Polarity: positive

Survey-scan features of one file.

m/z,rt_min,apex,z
102.094,17.05,1.2e1,-
552.558,17.06,5.0e1,-
413.275,17.06,4.6e1,-
646.625,17.06,4.2e1,-
391.296,17.06,3.5e1,-
602.563,17.06,3.5e1,-
536.519,17.06,3.4e1,-
226.960,17.06,2.4e1,-
111.019,17.06,1.4e1,-
634.627,17.06,5.6e1,-
568.582,17.06,4.5e1,-
630.604,17.06,3.7e1,-
588.553,17.06,3.6e1,-
511.508,17.06,1.4e1,-
653.696,17.06,1.4e1,-
594.601,17.07,6.0e1,-
632.618,17.07,4.7e1,-
676.683,17.07,4.7e1,-
182.196,17.07,4.3e1,-
672.661,17.07,2.8e1,-
589.549,17.07,2.2e1,-
635.639,17.07,2.1e1,-
501.412,17.07,1.8e1,-
656.628,17.07,1.7e1,-
636.652,17.08,5.0e1,-
564.564,17.08,4.8e1,-
554.562,17.08,4.7e1,-
368.401,17.08,4.4e1,-
551.542,17.08,3.0e1,-
136.026,17.08,3.0e1,-
567.571,17.08,2.9e1,-
549.524,17.08,2.8e1,-
565.549,17.08,2.6e1,-
670.646,17.08,2.1e1,-
577.557,17.08,2.0e1,-
477.434,17.08,1.5e1,-
550.536,17.09,4.1e1,-
532.476,17.09,2.8e1,-
521.491,17.09,2.3e1,-
443.337,17.09,2.2e1,-
369.399,17.09,2.1e1,-
547.500,17.09,2.0e1,-
229.144,17.09,1.8e1,-
746.762,17.09,1.7e1,-
541.562,17.09,1.6e1,-
730.744,17.09,1.6e1,-
715.699,17.09,1.6e1,-
149.936,17.09,1.3e1,-
726.698,17.09,1.2e1,-
594.590,17.10,6.1e1,-
596.612,17.10,5.2e1,-
650.672,17.10,4.9e1,-
540.551,17.10,4.3e1,-
441.312,17.10,3.2e1,-
690.685,17.10,3.0e1,-
583.622,17.10,2.1e1,-
558.507,17.10,1.9e1,-
515.431,17.10,1.4e1,-
419.330,17.11,3.3e1,-
526.541,17.11,3.1e1,-
545.485,17.11,2.0e1,-
503.435,17.11,1.6e1,-
105.960,17.11,1.0e1,-
609.621,17.12,3.6e1,-
579.570,17.12,3.3e1,-
593.591,17.12,2.9e1,-
581.586,17.12,2.5e1,-
170.099,17.12,1.8e1,-
617.562,17.12,1.8e1,-
492.462,17.12,1.7e1,-
465.409,17.12,1.6e1,-
393.306,17.12,1.3e1,-
500.536,17.12,1.1e1,-
564.554,17.12,5.8e1,-
604.579,17.12,4.8e1,-
644.615,17.12,3.2e1,-
704.695,17.12,3.1e1,-
702.698,17.12,2.4e1,-
509.482,17.12,2.2e1,-
646.620,17.13,4.6e1,-
551.527,17.13,3.3e1,-
619.599,17.13,3.2e1,-
625.640,17.13,2.4e1,-
498.519,17.13,2.3e1,-
559.503,17.13,2.2e1,-
523.511,17.13,2.2e1,-
724.684,17.13,1.8e1,-
543.466,17.13,1.8e1,-
710.680,17.13,1.2e1,-
568.585,17.14,4.9e1,-
621.608,17.14,4.5e1,-
547.492,17.14,3.4e1,-
664.475,17.14,2.9e1,-
265.966,17.14,2.6e1,-
555.570,17.14,2.0e1,-
215.129,17.14,1.7e1,-
643.583,17.14,1.5e1,-
733.734,17.14,1.3e1,-
742.504,17.15,4.7e1,-
544.481,17.15,2.0e1,-
